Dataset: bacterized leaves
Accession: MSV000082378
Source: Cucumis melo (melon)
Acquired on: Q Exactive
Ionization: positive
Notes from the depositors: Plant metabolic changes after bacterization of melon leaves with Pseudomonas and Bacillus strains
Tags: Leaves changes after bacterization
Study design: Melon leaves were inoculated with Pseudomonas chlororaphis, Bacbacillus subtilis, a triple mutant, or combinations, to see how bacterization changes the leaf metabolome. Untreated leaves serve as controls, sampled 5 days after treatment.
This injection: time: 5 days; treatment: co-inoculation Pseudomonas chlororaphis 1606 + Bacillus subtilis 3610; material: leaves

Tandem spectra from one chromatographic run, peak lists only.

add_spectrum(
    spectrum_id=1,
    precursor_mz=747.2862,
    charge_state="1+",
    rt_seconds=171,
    mass=np.array([76.984,102.921,179.055,208.891,228.064,231.829,234.074,279.977,317.090,330.099,331.105,345.120,361.080,389.112,393.106,421.137,422.145,518.161,649.616,683.230,715.255,747.286]),
    RelativeIntensity=np.array([0.03,0.03,0.24,0.03,0.04,0.04,0.11,0.03,0.13,0.17,0.07,0.22,1.00,0.06,0.04,0.12,0.07,0.04,0.04,0.06,0.12,0.49])
)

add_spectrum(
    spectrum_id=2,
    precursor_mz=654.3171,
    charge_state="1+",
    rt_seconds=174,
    mass=np.array([119.049,121.029,121.065,147.044,161.096,175.039,182.081,207.065,223.133,351.108,369.116]),
    RelativeIntensity=np.array([0.04,0.10,0.03,0.04,0.04,0.22,0.10,1.00,0.03,0.04,0.06])
)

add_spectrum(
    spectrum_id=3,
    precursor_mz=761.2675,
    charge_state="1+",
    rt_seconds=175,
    mass=np.array([179.055,248.090,305.090,313.070,314.746,317.090,331.069,332.077,346.093,347.101,363.095,364.103,378.119,390.082,391.091,407.086,421.101,422.108,423.117,482.172,566.343,578.175]),
    RelativeIntensity=np.array([0.17,0.16,0.04,0.05,0.03,0.10,0.14,0.19,0.23,0.27,0.26,0.03,0.11,0.46,0.59,0.12,0.19,0.47,0.57,0.05,0.03,1.00])
)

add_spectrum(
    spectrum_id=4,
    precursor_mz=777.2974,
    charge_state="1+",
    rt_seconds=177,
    mass=np.array([314.063,317.088,329.087,332.077,346.093,347.101,363.096,369.106,390.082,391.091,422.109,423.117,556.169,557.176,574.179,588.196,589.206,620.224,713.247,745.269,777.298]),
    RelativeIntensity=np.array([0.02,0.02,0.06,0.20,0.04,0.31,0.03,0.08,0.06,1.00,0.06,0.43,0.05,0.03,0.02,0.28,0.05,0.06,0.03,0.08,0.37])
)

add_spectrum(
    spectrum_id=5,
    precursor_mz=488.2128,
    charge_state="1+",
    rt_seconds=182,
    mass=np.array([145.029,163.039,177.055,321.096,339.108]),
    RelativeIntensity=np.array([0.17,0.33,1.00,0.09,0.04])
)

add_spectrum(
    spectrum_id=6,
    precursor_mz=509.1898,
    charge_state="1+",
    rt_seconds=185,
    mass=np.array([98.976,143.002,158.997,163.039,177.007,219.018,237.029,239.968,331.143,349.154,463.186]),
    RelativeIntensity=np.array([0.12,0.02,0.07,0.09,0.02,0.19,0.12,0.02,0.28,0.62,1.00])
)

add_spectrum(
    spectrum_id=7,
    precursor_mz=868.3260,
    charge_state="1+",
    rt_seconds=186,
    mass=np.array([136.076,164.071,414.145,430.141,442.138,444.155,460.151,461.159,474.167,476.179,488.147,492.178,502.159,520.168,523.197,531.164,534.189,563.190,564.198,578.178,596.187,606.233]),
    RelativeIntensity=np.array([0.07,0.18,0.05,0.07,0.05,0.04,0.06,0.06,0.04,0.06,0.06,0.08,0.13,0.05,0.05,0.06,0.04,1.00,0.33,0.24,0.05,0.04])
)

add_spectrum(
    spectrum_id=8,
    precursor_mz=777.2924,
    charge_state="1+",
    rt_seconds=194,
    mass=np.array([126.901,283.043,302.099,314.062,316.867,329.088,330.095,341.112,346.895,393.070,423.385,425.096,433.856,440.118,441.127,459.176,574.180,596.182,606.208,621.230,666.131,777.294]),
    RelativeIntensity=np.array([0.06,0.09,0.23,0.25,0.07,0.47,0.07,0.12,0.06,0.14,0.07,1.00,0.06,0.07,0.13,0.12,0.22,0.27,0.50,0.33,0.07,0.53])
)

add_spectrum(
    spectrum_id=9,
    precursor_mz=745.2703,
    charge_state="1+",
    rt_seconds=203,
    mass=np.array([288.084,297.084,302.100,314.064,327.095,329.087,514.160,542.153,546.184,557.180,574.180,588.195,589.203,745.269]),
    RelativeIntensity=np.array([0.04,0.03,0.19,0.31,0.06,0.29,0.03,0.27,0.04,0.04,1.00,0.38,0.20,0.57])
)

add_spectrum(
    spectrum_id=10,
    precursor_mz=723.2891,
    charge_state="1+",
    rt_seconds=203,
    mass=np.array([136.075,248.092,278.065,280.117,287.105,293.090,301.117,305.114,306.097,442.141,456.156,474.169,502.162,506.193,519.166,534.188,566.214]),
    RelativeIntensity=np.array([0.03,0.05,0.04,0.06,0.03,0.02,0.04,0.03,0.12,0.02,0.02,0.04,0.06,0.02,0.02,0.22,1.00])
)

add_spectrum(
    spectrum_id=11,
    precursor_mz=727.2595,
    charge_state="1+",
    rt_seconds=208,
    mass=np.array([162.964,172.074,177.055,331.069,347.102,357.107,389.073,390.082,391.090,421.099,452.158,480.152,482.167,495.179,512.179,524.144,539.166,556.168,570.185,571.189,727.260]),
    RelativeIntensity=np.array([0.04,0.15,0.07,0.06,0.09,0.04,0.05,0.05,0.08,0.13,0.08,1.00,0.08,0.17,0.15,0.35,0.95,0.33,0.94,0.32,0.96])
)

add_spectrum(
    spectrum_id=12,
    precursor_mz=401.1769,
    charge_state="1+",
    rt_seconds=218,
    mass=np.array([313.162,315.177,357.189,401.173]),
    RelativeIntensity=np.array([0.16,0.05,0.18,1.00])
)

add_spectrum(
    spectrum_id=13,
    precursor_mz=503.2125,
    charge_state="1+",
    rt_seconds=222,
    mass=np.array([255.157,283.152,348.072,351.095,363.096,379.092,399.201,407.088,411.116,417.209,421.105,439.111,457.122,459.221,471.139,503.215]),
    RelativeIntensity=np.array([0.10,0.03,0.04,0.11,0.04,0.06,0.05,0.08,0.10,0.36,0.03,0.57,0.43,1.00,0.45,0.73])
)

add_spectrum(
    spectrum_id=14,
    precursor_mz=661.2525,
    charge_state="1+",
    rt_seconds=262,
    mass=np.array([241.135,472.175,559.220,587.215,619.241,661.253]),
    RelativeIntensity=np.array([0.02,0.10,0.30,0.09,1.00,0.37])
)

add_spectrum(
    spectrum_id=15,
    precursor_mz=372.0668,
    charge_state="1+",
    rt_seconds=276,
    mass=np.array([98.984,109.010,174.992,178.984,251.000,296.742,327.010]),
    RelativeIntensity=np.array([1.00,0.02,0.39,0.02,0.26,0.02,0.04])
)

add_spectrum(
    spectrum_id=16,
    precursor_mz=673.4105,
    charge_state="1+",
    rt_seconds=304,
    mass=np.array([81.070,85.101,95.085,109.026,109.101,165.089,181.084,239.238,240.240,247.130,248.138,273.145,313.274,314.278,331.285,332.289,369.203,553.239,595.251,615.364,655.398,673.409]),
    RelativeIntensity=np.array([0.03,0.03,0.03,0.04,0.02,0.03,0.02,0.04,0.04,0.08,0.02,0.02,0.25,0.31,0.02,0.09,0.04,0.03,0.07,0.15,0.03,1.00])
)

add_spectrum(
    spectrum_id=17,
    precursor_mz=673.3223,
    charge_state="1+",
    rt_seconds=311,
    mass=np.array([98.931,109.027,137.928,162.065,164.081,221.116,264.134,265.141,284.127,379.286,431.258,595.281,607.295,613.303,615.367,655.404,673.320]),
    RelativeIntensity=np.array([0.02,0.03,0.02,0.04,0.04,0.09,0.03,0.04,0.03,0.02,0.03,0.04,0.02,0.03,0.11,0.04,1.00])
)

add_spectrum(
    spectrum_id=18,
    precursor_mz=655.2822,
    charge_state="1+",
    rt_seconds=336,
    mass=np.array([225.139,226.146,259.170,267.149,337.025,338.026,393.087,526.182,549.244,563.258,564.278,565.281,579.258,581.244,582.247,595.265,605.275,612.260,623.259,637.284,638.313,655.280]),
    RelativeIntensity=np.array([0.29,0.09,0.61,0.35,0.37,0.11,0.09,0.28,0.09,0.26,0.10,0.28,0.11,0.09,0.67,0.09,0.15,0.08,0.35,0.32,0.60,1.00])
)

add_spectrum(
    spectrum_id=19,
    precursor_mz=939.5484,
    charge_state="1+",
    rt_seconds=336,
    mass=np.array([497.183,556.196,569.203,629.225,661.257,860.153]),
    RelativeIntensity=np.array([0.18,1.00,0.04,0.69,0.02,0.02])
)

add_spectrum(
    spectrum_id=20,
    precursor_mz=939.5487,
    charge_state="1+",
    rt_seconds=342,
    mass=np.array([77.934,79.874,79.984,85.956,181.149,218.863,240.073,410.830,497.182,556.195,569.210,629.225,813.060]),
    RelativeIntensity=np.array([0.05,0.05,0.04,0.04,0.05,0.05,0.05,0.05,0.19,1.00,0.06,0.71,0.05])
)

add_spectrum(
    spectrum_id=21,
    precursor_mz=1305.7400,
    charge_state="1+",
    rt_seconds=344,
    mass=np.array([99.876,277.715,441.183,446.215,533.251,561.252,593.275,621.271,921.072]),
    RelativeIntensity=np.array([0.04,0.06,0.05,0.06,0.07,0.35,0.11,1.00,0.05])
)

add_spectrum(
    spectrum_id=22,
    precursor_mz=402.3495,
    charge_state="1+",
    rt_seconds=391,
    mass=np.array([83.085,97.102,108.057,121.065,136.052,137.060,138.068,149.060,150.068,163.075,177.091,191.107,402.350]),
    RelativeIntensity=np.array([0.02,0.01,0.01,0.02,0.20,0.48,0.26,0.02,0.12,0.06,0.72,0.02,1.00])
)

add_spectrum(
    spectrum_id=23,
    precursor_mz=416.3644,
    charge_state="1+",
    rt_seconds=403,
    mass=np.array([122.073,123.080,150.068,151.075,152.082,164.083,177.091,178.095,191.107,192.110,205.123,206.126,416.365]),
    RelativeIntensity=np.array([0.03,0.03,0.21,1.00,0.10,0.05,0.07,0.03,0.28,0.03,0.03,0.02,0.70])
)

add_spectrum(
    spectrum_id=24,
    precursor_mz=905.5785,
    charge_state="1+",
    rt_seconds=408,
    mass=np.array([493.225,494.232,504.847,534.240,553.227,566.241,567.261,593.241,626.275,627.281,652.186,754.953,802.650,905.577]),
    RelativeIntensity=np.array([0.32,0.09,0.05,0.07,0.11,0.08,0.79,0.09,1.00,0.76,0.06,0.05,0.06,0.79])
)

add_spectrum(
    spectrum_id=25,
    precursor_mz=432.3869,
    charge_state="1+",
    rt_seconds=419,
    mass=np.array([137.095,138.100,164.083,165.091,166.095,167.071,167.097,195.946,205.121,206.125,207.130,270.898,432.387]),
    RelativeIntensity=np.array([0.02,0.03,0.25,0.56,0.50,0.03,0.25,0.03,0.04,0.06,0.04,0.02,1.00])
)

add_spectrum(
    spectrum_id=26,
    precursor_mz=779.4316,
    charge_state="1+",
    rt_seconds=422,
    mass=np.array([79.979,81.070,95.086,107.086,109.101,133.101,134.982,137.060,149.133,175.148,179.143,184.073,277.180,331.263,349.199,387.290,405.224,534.603,667.453,685.452]),
    RelativeIntensity=np.array([0.02,0.04,0.07,0.02,0.03,0.02,0.02,0.03,0.02,0.07,0.03,0.02,0.02,0.21,0.10,0.13,0.02,0.02,1.00,0.03])
)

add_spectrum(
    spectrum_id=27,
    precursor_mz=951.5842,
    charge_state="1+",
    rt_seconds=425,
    mass=np.array([93.089,142.013,237.137,238.148,267.150,297.126,325.156,326.160,463.454,476.223,479.358,535.238,595.255,597.247,613.267,623.249,640.251,641.262,672.849,760.424,919.562]),
    RelativeIntensity=np.array([0.04,0.04,0.04,0.04,0.05,0.04,0.20,0.06,0.05,0.05,0.04,0.04,0.24,0.04,0.25,0.04,0.05,1.00,0.05,0.04,0.31])
)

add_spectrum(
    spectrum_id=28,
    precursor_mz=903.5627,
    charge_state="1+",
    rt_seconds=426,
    mass=np.array([92.953,162.901,382.208,464.224,525.176,528.350,547.227,550.216,565.244,595.255,607.255,624.261,625.266,903.555]),
    RelativeIntensity=np.array([0.05,0.05,0.06,0.06,0.06,0.06,0.06,0.06,1.00,0.08,0.08,0.67,0.92,0.27])
)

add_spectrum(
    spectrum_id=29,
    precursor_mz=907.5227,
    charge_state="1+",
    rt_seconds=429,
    mass=np.array([282.799,313.942,441.193,467.172,469.190,482.196,495.168,496.172,541.208,569.204,597.201,628.217,629.223]),
    RelativeIntensity=np.array([0.02,0.02,0.04,0.03,0.04,0.02,0.11,0.14,0.09,1.00,0.17,0.15,0.24])
)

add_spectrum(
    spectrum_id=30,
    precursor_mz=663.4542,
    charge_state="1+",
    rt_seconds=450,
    mass=np.array([327.078,383.141,439.204,495.266,551.329,607.392,663.453]),
    RelativeIntensity=np.array([0.33,0.54,0.74,1.00,0.39,0.24,0.04])
)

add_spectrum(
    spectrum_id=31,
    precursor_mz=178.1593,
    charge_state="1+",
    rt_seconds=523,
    mass=np.array([88.022,91.054,119.049,131.974,178.159]),
    RelativeIntensity=np.array([0.08,0.27,1.00,0.18,0.46])
)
